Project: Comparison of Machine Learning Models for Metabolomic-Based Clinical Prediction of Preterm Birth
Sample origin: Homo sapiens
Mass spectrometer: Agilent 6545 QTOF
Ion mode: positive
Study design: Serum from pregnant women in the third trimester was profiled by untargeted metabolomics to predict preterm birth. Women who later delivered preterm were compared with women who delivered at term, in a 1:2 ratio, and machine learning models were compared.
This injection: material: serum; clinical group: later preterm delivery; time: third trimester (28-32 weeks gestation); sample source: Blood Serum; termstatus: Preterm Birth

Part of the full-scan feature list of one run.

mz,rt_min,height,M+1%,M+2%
183.063,3.63,3.6e3,8,-
199.094,3.63,2.6e3,-,-
114.092,3.67,1.6e5,4,-
136.074,3.67,6.9e4,4,-
379.193,3.67,7.7e3,12,-
277.152,3.69,4.6e4,9,1
256.191,3.70,6.6e3,14,-
255.170,3.70,2.5e3,-,-
195.099,3.71,2.4e3,-,-
305.157,3.72,1.6e4,8,-
213.110,3.72,7.0e3,10,-
141.091,3.73,1.1e4,7,-
271.115,3.73,4.3e3,9,-
101.531,3.73,3.6e3,-,-
231.120,3.73,3.0e3,12,-
123.081,3.73,2.8e3,12,-
95.086,3.73,2.2e3,-,-
200.164,3.73,2.0e3,-,-
227.089,3.74,9.6e3,-,-
374.205,3.76,1.6e4,14,-
249.157,3.76,6.9e3,10,-
225.110,3.77,3.4e3,-,-
261.121,3.77,2.9e4,9,1
233.126,3.78,3.0e3,12,-
430.230,3.80,2.9e3,-,-
545.293,3.81,1.9e3,-,-
221.079,3.82,1.9e3,-,-
453.245,3.82,3.9e3,46,-
196.041,3.82,3.0e3,-,-
229.104,3.83,2.0e3,-,-
271.115,3.83,5.4e3,11,-
130.159,3.84,2.1e4,6,-
179.068,3.84,4.4e3,9,-
243.120,3.84,2.0e3,-,-
527.283,3.85,1.3e4,20,-
211.094,3.85,6.1e3,7,-
239.089,3.85,6.0e3,10,-
247.144,3.85,4.5e3,15,-
269.126,3.85,2.2e3,21,-
209.079,3.86,1.1e4,8,-
275.146,3.86,3.8e3,15,-
202.180,3.88,4.2e4,7,-
212.129,3.89,7.8e3,11,-
181.084,3.90,2.2e3,-,-
201.110,3.92,2.2e4,6,-
316.212,3.93,1.1e5,11,1
374.204,3.93,2.2e3,18,-
214.008,3.94,1.9e3,-,-
125.060,3.94,1.8e3,-,-
234.111,3.94,2.4e5,9,1
349.183,3.95,1.2e4,11,-
122.059,3.95,2.5e3,-,-
239.126,3.95,2.1e3,-,-
277.152,3.95,7.3e3,13,-
291.168,3.97,2.6e3,14,-
261.121,3.98,2.3e4,10,-
223.094,3.98,4.0e3,12,-
217.098,3.99,2.8e3,15,-
175.034,4.01,2.3e3,-,-
245.136,4.02,3.2e3,-,-
639.354,4.02,2.7e3,-,-
154.123,4.03,7.4e3,9,-
197.079,4.04,5.7e3,8,-
275.146,4.04,8.8e3,9,-
156.081,4.04,4.7e3,-,-
272.186,4.06,9.4e4,9,1
485.273,4.06,9.6e3,21,-
242.175,4.07,7.4e3,12,-
638.351,4.07,1.0e4,-,-
195.099,4.07,4.6e3,11,-
185.079,4.07,1.8e3,-,-
182.079,4.08,1.0e4,6,-
541.298,4.09,2.6e3,-,-
388.220,4.09,3.0e4,12,1
213.110,4.10,9.3e4,6,-
299.146,4.10,3.8e3,13,-
319.172,4.11,2.3e3,12,-
171.100,4.12,9.7e3,6,-
393.209,4.15,1.2e4,12,-
193.084,4.15,2.8e3,10,-
344.194,4.15,2.6e3,-,-
241.104,4.15,2.1e3,13,-
388.221,4.17,1.1e5,13,1
245.186,4.17,2.2e3,16,-
366.238,4.17,3.4e3,20,-
105.033,4.19,2.2e3,-,-
539.269,4.20,2.1e3,52,-
116.049,4.21,3.5e3,-,-
215.126,4.22,4.1e5,6,1
277.096,4.22,8.3e3,-,-
239.126,4.23,3.5e3,14,-
362.240,4.24,2.9e3,18,-
402.235,4.24,2.4e3,-,-
603.791,4.25,1.3e4,54,-
749.420,4.25,1.1e4,-,-
510.758,4.25,5.9e3,52,-
675.817,4.27,5.2e3,62,-
750.422,4.27,3.4e3,27,9
652.367,4.27,3.1e3,-,-
767.429,4.27,2.3e3,36,-
203.139,4.27,2.0e3,-,-
499.289,4.27,5.3e4,19,-
632.300,4.27,1.9e3,68,-
289.162,4.28,3.9e3,-,-
319.173,4.29,2.6e4,9,1
186.149,4.29,1.9e3,-,-
237.110,4.31,5.0e3,10,-
256.191,4.31,2.4e3,15,-
234.110,4.31,7.5e3,14,-
596.341,4.32,1.1e4,25,5
437.235,4.32,9.5e3,14,3
175.034,4.32,2.8e3,-,-
211.094,4.32,2.4e3,10,-
174.068,4.34,2.6e3,14,35
860.488,4.35,8.5e3,37,12
878.497,4.35,2.1e3,41,-
733.331,4.35,1.3e4,69,-
156.081,4.35,4.6e3,-,-
501.872,4.35,2.4e3,74,-
744.321,4.35,2.0e3,76,-
376.656,4.36,1.9e3,28,-
196.095,4.37,3.2e3,9,-
763.434,4.37,2.4e3,-,-
497.272,4.40,1.9e3,23,-
477.306,4.40,2.0e3,24,-
402.235,4.42,3.6e3,17,-
111.117,4.43,2.2e3,-,-
971.555,4.44,3.3e3,-,-
707.409,4.46,7.5e3,29,6
275.136,4.46,2.7e3,14,-
455.262,4.47,2.6e3,27,-
481.261,4.47,6.5e3,16,-
363.199,4.49,3.9e4,10,1
245.136,4.49,1.6e4,9,-
358.243,4.49,4.8e3,13,-
197.079,4.50,1.8e4,6,-
333.188,4.51,2.8e3,16,-
241.104,4.51,1.9e3,-,-
818.477,4.53,4.3e3,39,11
199.094,4.54,1.9e4,7,-
513.303,4.54,3.5e3,26,-
279.170,4.55,4.7e3,15,-
235.094,4.56,4.8e3,13,-
386.204,4.57,2.0e3,24,-
610.357,4.58,8.7e4,24,3
588.374,4.58,2.1e3,26,-
566.330,4.59,2.0e3,40,-
211.094,4.59,1.9e3,-,-
257.136,4.59,4.6e3,11,-
239.126,4.59,3.7e3,11,-
259.151,4.60,2.3e3,-,-
525.287,4.61,4.4e3,20,6
177.100,4.63,1.3e5,5,-
155.118,4.63,7.4e3,8,-
929.544,4.63,2.2e3,-,-
255.120,4.64,6.8e3,9,-
475.324,4.64,1.8e3,25,-
407.225,4.67,3.2e4,10,2
195.099,4.67,3.9e3,-,-
402.269,4.68,4.1e3,16,-
377.214,4.69,2.2e3,17,-
721.425,4.70,4.6e4,30,5
257.136,4.70,1.2e4,9,-
269.099,4.70,6.4e3,10,-
229.107,4.70,2.0e3,-,-
386.204,4.72,2.4e3,18,-
313.155,4.73,1.2e5,13,1
120.081,4.73,3.7e3,10,-
569.313,4.73,2.6e3,19,-
256.191,4.73,4.0e3,14,-
303.177,4.74,2.2e3,-,-
624.371,4.75,4.1e3,38,-
677.398,4.75,1.9e3,44,-
832.493,4.76,2.5e4,36,7
735.439,4.78,3.6e3,-,-
253.104,4.80,2.7e3,-,-
139.076,4.81,2.6e3,-,-
269.136,4.81,3.6e3,11,-
451.251,4.82,1.7e4,12,2
446.295,4.82,2.6e3,17,-
475.324,4.83,4.1e3,20,-
241.104,4.84,5.3e3,10,-
943.561,4.86,1.3e4,43,9
116.107,4.87,6.3e3,7,-
846.506,4.88,2.3e3,-,-
229.104,4.88,1.8e3,-,-
239.126,4.91,1.9e3,-,-
347.203,4.92,3.1e3,14,-
233.079,4.92,1.8e3,-,-
243.120,4.93,2.7e3,-,-
199.094,4.93,2.2e3,-,-
495.277,4.96,5.7e3,18,5
191.068,4.96,3.6e3,9,-
213.147,4.98,6.0e3,11,-
109.101,5.02,1.8e3,-,-
193.084,5.04,1.1e4,9,-
255.120,5.05,1.0e4,10,-
205.084,5.05,2.7e3,11,-
391.229,5.07,2.4e3,-,-
199.094,5.07,2.1e3,-,-
539.303,5.07,1.8e3,-,-
271.151,5.08,9.5e3,10,-
241.104,5.09,2.5e3,10,-
239.091,5.10,4.4e3,16,-
128.107,5.10,9.6e3,-,-
251.185,5.10,2.4e3,-,-
279.084,5.10,2.0e3,-,-
273.168,5.11,1.7e5,8,1
335.137,5.11,2.3e3,-,-
142.123,5.20,1.0e4,8,-
210.065,5.21,2.6e3,-,-
188.084,5.21,7.0e3,11,30
207.099,5.22,2.9e3,-,-
271.115,5.23,3.0e3,9,-
435.255,5.23,1.8e3,-,-
251.125,5.23,2.5e3,14,-
239.089,5.25,8.7e3,7,-
229.142,5.25,1.5e5,7,1
717.758,5.26,1.8e3,69,-
698.784,5.26,1.8e3,69,-
709.775,5.26,2.3e3,64,-
297.130,5.28,1.9e3,-,-
271.152,5.30,4.9e4,8,-
343.172,5.31,2.2e3,16,-
227.125,5.36,3.1e3,11,-
361.219,5.38,2.2e3,16,-
193.084,5.41,5.4e3,-,-
219.099,5.41,4.8e3,10,-
111.081,5.42,1.9e3,-,-
163.133,5.45,3.1e3,9,-
185.116,5.46,2.4e5,5,-
287.146,5.49,1.8e3,-,-
313.161,5.51,8.0e3,13,-
405.245,5.51,2.8e3,-,-
253.141,5.52,1.9e3,-,-
255.120,5.54,1.4e4,10,-
257.136,5.59,1.4e5,7,1
241.068,5.59,4.2e3,9,-
285.167,5.62,5.0e3,11,-
449.271,5.62,2.0e3,21,-
271.115,5.62,1.8e3,-,-
210.101,5.63,9.8e3,16,-
275.080,5.63,6.1e3,8,-
135.555,5.63,4.8e3,-,-
131.002,5.63,3.7e3,-,-
188.000,5.63,3.3e3,-,-
173.118,5.64,1.5e4,7,-
213.110,5.64,3.5e3,10,-
99.080,5.64,2.3e3,-,-
305.161,5.64,1.8e3,29,-
191.128,5.64,1.8e3,-,-
195.099,5.64,5.5e3,9,-
251.137,5.68,2.2e3,-,-
179.104,5.69,5.8e3,9,-
229.141,5.73,3.8e4,7,1
287.146,5.74,1.5e4,9,-
245.174,5.76,2.0e3,-,-
285.167,5.77,1.2e5,9,1
255.120,5.77,2.0e4,8,-
205.060,5.78,2.0e4,4,-
183.078,5.78,2.2e3,-,-
331.209,5.79,8.9e3,12,-
357.188,5.80,2.1e3,18,-
221.115,5.82,4.8e3,10,-
172.028,5.84,2.2e3,-,-
188.000,5.84,8.3e3,-,-
99.080,5.84,5.8e3,8,-
212.098,5.84,2.2e3,-,-
465.200,5.85,4.7e4,12,2
337.094,5.85,5.5e3,12,7
247.085,5.85,4.6e3,9,-
405.205,5.85,4.0e3,16,-
291.052,5.85,3.9e3,-,-
297.172,5.85,2.2e3,54,-
321.122,5.85,2.0e3,-,-
425.211,5.85,1.9e3,19,-
235.092,5.85,1.8e3,-,-
305.162,5.85,1.5e5,25,-
210.102,5.85,1.5e5,16,-
173.118,5.85,3.2e4,6,-
275.080,5.85,2.9e4,7,2
434.159,5.85,1.1e4,27,5
218.088,5.85,9.6e3,19,-
482.190,5.85,7.5e3,15,-
191.128,5.85,5.0e3,12,-
292.070,5.85,4.4e3,11,-
455.171,5.85,3.0e3,17,35
307.158,5.85,2.2e3,30,-
343.067,5.85,2.1e3,-,-
202.113,5.85,2.0e3,36,-
419.194,5.85,1.8e3,-,-
213.110,5.86,4.5e4,7,1
313.148,5.86,2.6e3,28,-
135.555,5.88,1.4e4,-,-
131.002,5.88,6.5e3,-,-
239.125,5.89,1.8e3,-,-
130.122,5.90,5.8e3,-,-
221.115,5.91,1.0e4,9,-
193.131,5.91,4.5e3,9,-
171.149,5.92,5.9e3,8,-
207.099,5.92,1.8e3,-,-
199.131,5.95,1.4e4,8,-
233.079,5.95,9.1e4,7,-
285.167,5.95,6.7e3,-,-
149.059,5.96,2.0e3,-,-
243.157,6.00,1.9e3,-,-
213.110,6.06,4.0e3,9,-
199.131,6.07,1.2e5,6,-
269.136,6.10,3.5e4,9,-
229.143,6.10,3.1e3,14,-
213.110,6.17,5.3e3,-,-
221.115,6.26,2.0e3,-,-
205.131,6.28,4.7e3,11,-
269.136,6.29,1.3e4,9,-
222.146,6.39,2.2e3,-,-
357.188,6.42,1.8e3,-,-
180.102,6.44,4.5e3,11,-
315.178,6.44,2.9e4,10,2
389.250,6.44,3.1e3,18,-
191.104,6.52,2.7e3,-,-
237.146,6.55,2.3e3,14,-
194.118,6.58,1.5e4,9,-
233.114,6.61,3.8e3,10,-
283.151,6.63,1.7e4,10,-
255.157,6.63,5.2e3,11,-
241.178,6.67,5.0e3,12,-
327.177,6.70,2.0e3,-,-
313.161,6.71,2.3e3,16,-
263.161,6.74,3.0e3,14,-
144.138,6.80,6.5e3,8,-
89.507,6.83,9.6e3,-,-
269.136,6.84,4.2e3,14,-
311.182,6.85,7.5e3,10,-
195.138,6.91,1.9e3,-,-
235.131,6.92,4.4e4,8,-
237.146,6.92,3.0e3,13,-
225.110,6.92,1.5e4,9,-
247.092,6.92,5.8e3,11,-
141.554,6.92,4.7e3,-,-
185.118,6.92,2.8e3,12,-
241.075,6.92,1.8e3,-,-
266.173,6.94,9.5e3,12,-
213.147,6.96,3.1e3,-,-
299.110,6.97,3.7e3,11,-
68.993,7.00,2.5e3,-,-
261.110,7.06,2.9e4,10,1
447.292,7.06,3.8e3,19,-
213.147,7.10,5.4e4,6,1
315.177,7.11,1.0e4,11,-
538.280,7.16,3.5e3,25,-
554.245,7.17,2.1e3,-,-
560.261,7.17,1.8e3,31,-
205.120,7.17,2.2e3,-,-
571.344,7.18,4.5e3,20,-
313.134,7.18,1.9e3,17,-
297.168,7.19,6.0e5,14,1
275.185,7.19,2.3e4,11,2
257.175,7.19,2.2e4,10,-
177.583,7.19,6.2e3,18,-
319.149,7.19,5.6e3,10,-
157.070,7.19,2.7e3,19,-
593.326,7.19,2.0e3,25,-
160.544,7.22,1.9e3,-,-
466.316,7.23,1.9e4,20,3
488.298,7.23,1.7e4,18,-
181.086,7.23,6.1e3,7,-
252.635,7.23,5.1e3,29,-
412.284,7.23,3.5e3,29,-
430.294,7.23,2.9e3,25,-
448.305,7.23,2.3e3,25,-
223.096,7.23,6.2e3,11,-
163.075,7.26,4.6e3,10,-
201.148,7.26,4.2e3,13,-
303.111,7.26,2.3e3,-,-
149.570,7.27,3.9e3,-,-
238.133,7.27,2.0e3,-,-
207.136,7.34,2.0e4,9,-
163.075,7.35,5.0e3,10,-
261.111,7.36,6.4e5,12,1
499.229,7.36,2.4e3,24,-
239.127,7.37,4.8e3,-,-
159.554,7.37,2.1e3,-,-
395.204,7.37,4.6e4,12,1
227.126,7.40,5.9e4,6,1
274.274,7.40,1.3e4,12,-
303.111,7.43,1.7e4,9,-
188.000,7.43,5.1e3,7,16
246.119,7.43,5.0e3,26,-
131.002,7.43,4.7e3,-,-
219.159,7.43,3.1e3,11,-
538.252,7.43,3.0e3,23,-
238.133,7.44,6.0e4,19,-
347.209,7.44,4.2e4,30,-
241.141,7.44,2.8e4,8,-
521.263,7.44,1.4e4,16,3
201.148,7.44,8.5e3,8,-
490.221,7.44,5.5e3,27,7
320.101,7.44,3.1e3,13,-
149.570,7.44,2.2e4,2,-
127.112,7.44,4.6e3,9,-
